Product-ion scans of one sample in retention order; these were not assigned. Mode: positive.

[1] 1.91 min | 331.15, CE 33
166.01 <999> 120.01 <91>

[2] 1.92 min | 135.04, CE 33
88.97 <999> 134.90 <272> 106.95 <34>

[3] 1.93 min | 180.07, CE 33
162.99 <999> 133.07 <488> 134.00 <441> 162.08 <152> 131.90 <103> 160.97 <96> 135.00 <76> 147.90 <75> 180.09 <34> 144.97 <28> 150.87 <26> 146.97 <23> 122.99 <22>

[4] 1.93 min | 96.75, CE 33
96.97 <999> 95.98 <373>

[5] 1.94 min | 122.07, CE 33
104.89 <999> 121.96 <264>

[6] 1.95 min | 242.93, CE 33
122.01 <999> 104.92 <45>

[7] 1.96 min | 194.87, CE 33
122.04 <999> 162.93 <220> 177.10 <219> 162.00 <196> 104.91 <130> 176.18 <81> 135.03 <51> 167.20 <41> 134.23 <33> 136.15 <27> 147.95 <26> 149.04 <23>

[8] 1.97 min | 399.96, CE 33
121.99 <999> 279.13 <312> 148.98 <24> 204.93 <21>

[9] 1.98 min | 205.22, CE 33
187.17 <999> 186.19 <533> 170.07 <321> 121.97 <155> 148.93 <122> 169.18 <112> 188.16 <86> 173.98 <39> 158.91 <21>

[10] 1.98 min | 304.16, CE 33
286.81 <999> 199.05 <198> 122.00 <61> 285.33 <31> 105.03 <27>

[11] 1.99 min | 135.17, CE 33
88.93 <999> 135.07 <187> 106.93 <28>

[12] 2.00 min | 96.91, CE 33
96.89 <999> 68.83 <11>

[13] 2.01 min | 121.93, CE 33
104.99 <999> 121.95 <308>

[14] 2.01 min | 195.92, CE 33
163.93 <999> 163.16 <195> 177.98 <97> 177.00 <62> 181.67 <59> 179.00 <44> 121.93 <26>

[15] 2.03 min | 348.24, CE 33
169.07 <999> 329.28 <609> 330.89 <351> 330.22 <120> 179.95 <100> 313.04 <69> 125.07 <21>

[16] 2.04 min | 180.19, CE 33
163.03 <999> 133.91 <573> 132.95 <520> 162.16 <193> 134.96 <126> 161.14 <88> 132.00 <78> 148.05 <51> 123.10 <51> 121.97 <32> 147.03 <29> 121.07 <23>

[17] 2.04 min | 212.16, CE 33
195.17 <999> 193.19 <87> 194.22 <87> 180.05 <44>

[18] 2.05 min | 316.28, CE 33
216.20 <999> 176.08 <117> 217.18 <65> 260.11 <53> 159.13 <32> 184.28 <30>

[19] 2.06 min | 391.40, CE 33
219.21 <999> 149.03 <224> 162.16 <168> 220.19 <109> 188.04 <106> 279.11 <54> 166.95 <53> 163.18 <45> 170.00 <41> 334.25 <40> 308.22 <36> 373.35 <35> 201.11 <27>

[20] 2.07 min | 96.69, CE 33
96.99 <999> 95.95 <592>

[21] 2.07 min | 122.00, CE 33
104.93 <999> 121.98 <302>

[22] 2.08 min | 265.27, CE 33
248.12 <999> 177.05 <691> 206.17 <235> 114.05 <134> 249.19 <121> 152.08 <109> 114.96 <106> 178.08 <61> 88.93 <56> 207.20 <39> 98.01 <26>

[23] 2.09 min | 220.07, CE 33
202.07 <999> 89.90 <348> 184.14 <256> 174.11 <41> 115.96 <31>

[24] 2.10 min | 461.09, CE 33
242.14 <999>

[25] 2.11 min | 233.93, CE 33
216.00 <999> 217.17 <60> 215.04 <44>

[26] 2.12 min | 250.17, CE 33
83.92 <999> 136.04 <81> 81.93 <26>

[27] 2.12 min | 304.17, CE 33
286.75 <999> 199.16 <166> 285.43 <37>

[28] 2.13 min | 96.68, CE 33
96.87 <999> 95.94 <522>

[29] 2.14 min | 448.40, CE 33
259.27 <999> 301.29 <843> 430.38 <708> 406.27 <583> 319.26 <415> 284.26 <401> 302.25 <280> 431.31 <244> 260.32 <158> 388.34 <110> 407.44 <96> 277.24 <91> 285.24 <84> 320.23 <60>

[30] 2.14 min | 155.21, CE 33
155.12 <999> 72.85 <654> 136.97 <151> 122.87 <82> 109.02 <64> 138.00 <49> 136.02 <38> 73.86 <27> 127.02 <27> 109.94 <18> 95.03 <18> 108.13 <16> 139.13 <14>

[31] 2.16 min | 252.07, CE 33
235.05 <999> 166.14 <152> 202.08 <88> 207.10 <81> 135.94 <54> 137.02 <46> 139.06 <39> 233.21 <35> 119.97 <35> 224.16 <29>

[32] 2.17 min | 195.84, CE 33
163.92 <999> 163.14 <178> 178.16 <122> 177.15 <58> 181.82 <35> 179.03 <26>

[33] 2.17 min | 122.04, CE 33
104.95 <999> 121.96 <389>

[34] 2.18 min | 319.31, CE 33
277.26 <999> 284.17 <497> 302.16 <443> 301.23 <195> 278.31 <147> 285.30 <79> 303.06 <77> 259.25 <26>

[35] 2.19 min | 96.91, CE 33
96.82 <999> 68.89 <8>

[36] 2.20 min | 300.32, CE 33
193.26 <999> 250.34 <952> 272.07 <115> 234.13 <95> 230.08 <85> 216.23 <74> 143.06 <73> 202.22 <61> 123.01 <53> 272.84 <42> 251.39 <41> 206.27 <36> 283.25 <32> 230.75 <28>

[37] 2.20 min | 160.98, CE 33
144.02 <999>

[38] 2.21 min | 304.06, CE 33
286.95 <999> 199.19 <211> 286.31 <180> 285.32 <39> 161.04 <27> 111.03 <23>

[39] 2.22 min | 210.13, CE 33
192.19 <999> 193.13 <382> 191.16 <257>

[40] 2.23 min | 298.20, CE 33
280.78 <999> 162.95 <65> 119.02 <35> 279.23 <21>

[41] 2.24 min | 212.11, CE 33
193.12 <999> 194.16 <542> 192.09 <252> 195.17 <61>

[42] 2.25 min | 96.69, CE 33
96.94 <999> 68.98 <6>

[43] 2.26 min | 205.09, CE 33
188.08 <999> 187.23 <24>

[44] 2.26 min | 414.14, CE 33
205.03 <999> 210.19 <796> 188.02 <376> 209.13 <340> 192.08 <214> 191.07 <92> 193.07 <74> 145.99 <39> 206.17 <34> 267.16 <23> 395.32 <21> 149.93 <20>

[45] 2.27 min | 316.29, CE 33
101.98 <999> 123.00 <270> 184.09 <91> 102.96 <43> 128.08 <40> 255.13 <36> 115.00 <31> 132.83 <30> 124.10 <22>

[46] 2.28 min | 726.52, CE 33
340.28 <999> 384.36 <988> 402.51 <843> 564.49 <798> 546.53 <554> 502.50 <439> 342.39 <394> 708.54 <302> 664.48 <232> 680.53 <218> 565.51 <206> 341.29 <195> 518.50 <159> 385.40 <154>

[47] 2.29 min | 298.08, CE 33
135.95 <999> 162.97 <70> 165.96 <60> 144.97 <26> 254.13 <25>

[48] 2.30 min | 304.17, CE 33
286.75 <999> 199.02 <165> 285.47 <40> 111.03 <21>

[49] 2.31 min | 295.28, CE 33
223.52 <999> 261.67 <501> 277.20 <304> 276.35 <157> 193.27 <144> 250.36 <121> 251.03 <97> 224.32 <67> 232.75 <59> 143.21 <36> 123.04 <33> 252.03 <28> 248.22 <27>

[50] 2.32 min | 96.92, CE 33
96.86 <999> 69.02 <10>

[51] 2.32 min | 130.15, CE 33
130.09 <999> 73.94 <31>

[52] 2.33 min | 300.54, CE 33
193.06 <999> 193.77 <240> 216.10 <188> 234.35 <140> 123.14 <78> 101.89 <77> 206.22 <49> 158.96 <47> 130.12 <42> 176.22 <22> 202.10 <20>

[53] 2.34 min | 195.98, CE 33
163.91 <999> 163.12 <135> 177.05 <50> 178.08 <46> 181.92 <39> 179.11 <30>

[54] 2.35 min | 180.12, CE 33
163.06 <999> 133.93 <510> 133.05 <490> 162.19 <156> 120.07 <151> 104.94 <150> 131.96 <102> 135.04 <90> 161.14 <77> 148.08 <56> 146.92 <28> 180.06 <26> 151.04 <24> 144.94 <23>

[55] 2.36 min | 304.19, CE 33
286.89 <999> 199.05 <175> 285.73 <65>

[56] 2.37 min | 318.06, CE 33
265.08 <999> 205.00 <719> 301.03 <700> 247.07 <578> 229.08 <329> 187.07 <171> 180.13 <58> 121.03 <41> 179.06 <40> 283.10 <33>

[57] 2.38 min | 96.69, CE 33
96.89 <999> 68.89 <10>

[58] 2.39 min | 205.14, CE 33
187.13 <999> 186.06 <495> 170.04 <279> 149.08 <126> 169.06 <101> 188.11 <89> 174.08 <32>

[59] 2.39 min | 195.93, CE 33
163.93 <999> 163.06 <116> 181.74 <46> 177.06 <44> 179.10 <38> 178.07 <35>

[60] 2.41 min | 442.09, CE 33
335.04 <999> 216.03 <229> 163.11 <137> 234.39 <60> 335.91 <55> 291.49 <55> 424.38 <32> 243.27 <30> 284.35 <29> 347.93 <26> 375.88 <26> 159.15 <22> 217.21 <21>

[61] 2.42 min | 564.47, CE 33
340.37 <999> 384.40 <747> 342.38 <334> 502.41 <332> 402.35 <256> 546.45 <247> 518.53 <148> 341.31 <144> 356.37 <117> 385.43 <107> 531.43 <69> 403.39 <63> 324.42 <60> 343.41 <60>

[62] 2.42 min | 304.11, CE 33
286.91 <999> 199.06 <217> 286.28 <130> 285.24 <36> 218.21 <21>

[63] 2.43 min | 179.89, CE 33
163.05 <999> 132.91 <588> 134.05 <243> 131.96 <189> 161.92 <147> 160.92 <130> 148.07 <78> 147.00 <52> 151.30 <46> 145.06 <45> 152.07 <29> 122.99 <26> 180.09 <25> 135.09 <24>

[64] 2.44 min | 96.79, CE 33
96.84 <999> 69.01 <4>

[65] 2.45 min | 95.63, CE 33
95.80 <999> 66.98 <8> 67.90 <2>

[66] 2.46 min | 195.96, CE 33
164.00 <999> 163.21 <172> 177.04 <77> 181.57 <62> 178.05 <45> 179.04 <39>

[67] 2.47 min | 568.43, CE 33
536.41 <999> 550.38 <411> 492.42 <69> 518.49 <29>

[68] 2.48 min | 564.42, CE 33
340.28 <999> 384.27 <480> 342.36 <452> 402.43 <398> 341.31 <153> 502.43 <151> 356.47 <132> 385.29 <103> 518.43 <96> 400.35 <91> 546.50 <85> 312.37 <80> 358.50 <76> 403.44 <76>

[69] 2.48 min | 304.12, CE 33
286.93 <999> 199.15 <200> 286.27 <162>

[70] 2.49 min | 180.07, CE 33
162.93 <999> 132.94 <396> 133.98 <317> 131.81 <85> 135.01 <67> 161.07 <61> 148.01 <55> 151.06 <31> 146.97 <24> 144.98 <21>

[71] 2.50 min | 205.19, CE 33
187.10 <999> 186.10 <421> 170.00 <274> 149.01 <152> 188.03 <98> 168.93 <76> 174.08 <34>

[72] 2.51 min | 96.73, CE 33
96.98 <999> 95.94 <779>

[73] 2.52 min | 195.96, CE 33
163.92 <999> 162.99 <112> 181.60 <50> 177.07 <46> 178.14 <35> 179.14 <30>

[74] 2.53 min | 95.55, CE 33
95.94 <999> 94.87 <735>

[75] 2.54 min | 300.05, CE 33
283.21 <999>

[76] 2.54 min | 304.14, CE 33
287.01 <999> 286.35 <350> 199.24 <186> 198.59 <61> 271.96 <38> 268.45 <22> 110.98 <22>

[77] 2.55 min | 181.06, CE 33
133.89 <999> 162.97 <779> 163.95 <721> 132.99 <657> 135.97 <381> 121.92 <347> 134.92 <218> 149.00 <168> 162.19 <129> 153.08 <71> 131.96 <64> 138.02 <38> 160.87 <31> 121.25 <29>

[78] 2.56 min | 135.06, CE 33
89.07 <999> 135.05 <295> 106.82 <44> 116.91 <21>

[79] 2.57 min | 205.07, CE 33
187.00 <999> 185.98 <525> 170.11 <258> 149.09 <108> 169.17 <100> 188.00 <72> 174.12 <24>

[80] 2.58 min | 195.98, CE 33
163.84 <999> 181.61 <46> 176.99 <33> 177.92 <28> 178.97 <23>

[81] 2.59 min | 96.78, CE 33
96.99 <999> 95.91 <620>

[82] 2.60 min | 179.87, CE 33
163.03 <999> 151.09 <725> 132.99 <459> 152.08 <193> 134.01 <183> 162.05 <182> 132.01 <135> 160.90 <90> 148.02 <79> 146.88 <74> 145.06 <37> 180.13 <25> 122.97 <22>

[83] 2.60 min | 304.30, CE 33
286.74 <999> 199.07 <168> 205.00 <21>

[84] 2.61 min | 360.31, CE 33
181.01 <999> 163.04 <737> 180.38 <139> 325.15 <123> 197.96 <79> 342.26 <31> 341.28 <27> 197.15 <26> 324.51 <23>

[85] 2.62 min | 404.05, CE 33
225.04 <999> 207.01 <212> 180.03 <42> 386.49 <38>

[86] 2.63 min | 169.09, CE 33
150.91 <999> 150.28 <55>

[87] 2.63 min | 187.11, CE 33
170.09 <999> 168.99 <127> 72.00 <26> 168.22 <24>

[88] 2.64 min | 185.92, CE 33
109.88 <999> 167.03 <462> 168.08 <135> 169.04 <93> 110.98 <80> 156.85 <69> 139.03 <39>

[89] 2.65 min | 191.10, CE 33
173.18 <999> 172.37 <239> 161.03 <149> 174.16 <111> 118.99 <75> 104.92 <65> 109.01 <45> 158.95 <39> 154.80 <39> 145.05 <32> 146.02 <30> 133.14 <29> 159.93 <27> 157.95 <27>

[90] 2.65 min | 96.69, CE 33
96.96 <999> 95.93 <447>

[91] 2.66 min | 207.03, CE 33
189.16 <999> 188.19 <710> 198.14 <555> 147.20 <197> 207.10 <139> 169.94 <121> 171.10 <120> 160.39 <119> 130.17 <105> 173.95 <97> 150.04 <89> 176.16 <70> 148.89 <70> 163.23 <70>

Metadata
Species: Nicotiana tabacum
Method: LC-MS positive ion mode, Thermo LTQ
Strain: White Burley
Material: leaf
Dataset: M-CMV infected Nicotiana tabacum
